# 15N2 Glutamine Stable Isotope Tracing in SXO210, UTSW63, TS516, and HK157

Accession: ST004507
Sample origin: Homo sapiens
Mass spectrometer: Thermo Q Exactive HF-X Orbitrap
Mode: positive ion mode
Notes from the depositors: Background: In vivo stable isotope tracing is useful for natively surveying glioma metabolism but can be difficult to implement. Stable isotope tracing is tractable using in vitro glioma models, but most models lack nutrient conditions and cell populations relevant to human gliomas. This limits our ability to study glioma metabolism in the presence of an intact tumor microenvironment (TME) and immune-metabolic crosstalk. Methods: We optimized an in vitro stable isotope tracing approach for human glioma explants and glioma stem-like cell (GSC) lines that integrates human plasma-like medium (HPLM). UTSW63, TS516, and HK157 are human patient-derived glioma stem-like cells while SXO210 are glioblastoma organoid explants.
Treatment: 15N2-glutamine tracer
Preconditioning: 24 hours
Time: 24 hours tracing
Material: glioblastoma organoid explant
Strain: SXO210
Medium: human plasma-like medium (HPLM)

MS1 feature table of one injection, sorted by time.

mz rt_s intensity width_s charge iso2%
344.227 170 6.0e4 9 - -
422.183 170 6.0e4 13 - -
107.085 170 5.1e4 8 - -
212.098 171 4.8e5 8 - -
212.104 171 1.3e5 46 - -
228.123 171 1.2e5 24 - -
770.562 171 6.3e4 30 - -
82.065 172 4.9e4 8 - -
115.094 172 4.2e4 6 - -
318.278 173 1.5e5 15 - -
212.119 173 6.4e4 9 - -
216.978 173 5.7e4 9 - -
212.038 174 1.5e5 41 - -
213.093 174 1.2e5 11 - -
209.153 174 7.3e4 17 - -
170.117 175 8.1e4 18 - -
188.128 175 6.2e4 17 - -
211.169 175 6.0e4 37 - -
828.512 175 5.0e4 16 - -
776.556 177 2.0e5 7 - -
616.460 177 1.5e5 56 - -
724.525 177 1.2e5 9 - -
718.534 177 8.8e4 22 - -
468.387 177 8.7e4 69 - -
796.619 177 8.3e4 17 - -
297.081 177 7.8e4 17 - -
396.167 177 6.7e4 26 - -
808.582 177 6.5e4 38 - -
646.471 177 6.3e4 21 - -
718.592 177 5.5e4 13 - -
768.587 177 5.4e4 6 - -
169.133 177 5.4e4 8 - -
228.268 178 3.4e5 28 - -
484.382 178 2.2e5 65 - -
572.434 178 1.9e5 58 - -
660.487 178 1.5e5 21 - -
781.590 178 1.2e5 24 - -
119.126 178 1.1e5 69 - -
280.120 178 1.0e5 16 - -
110.060 178 8.7e4 23 - -
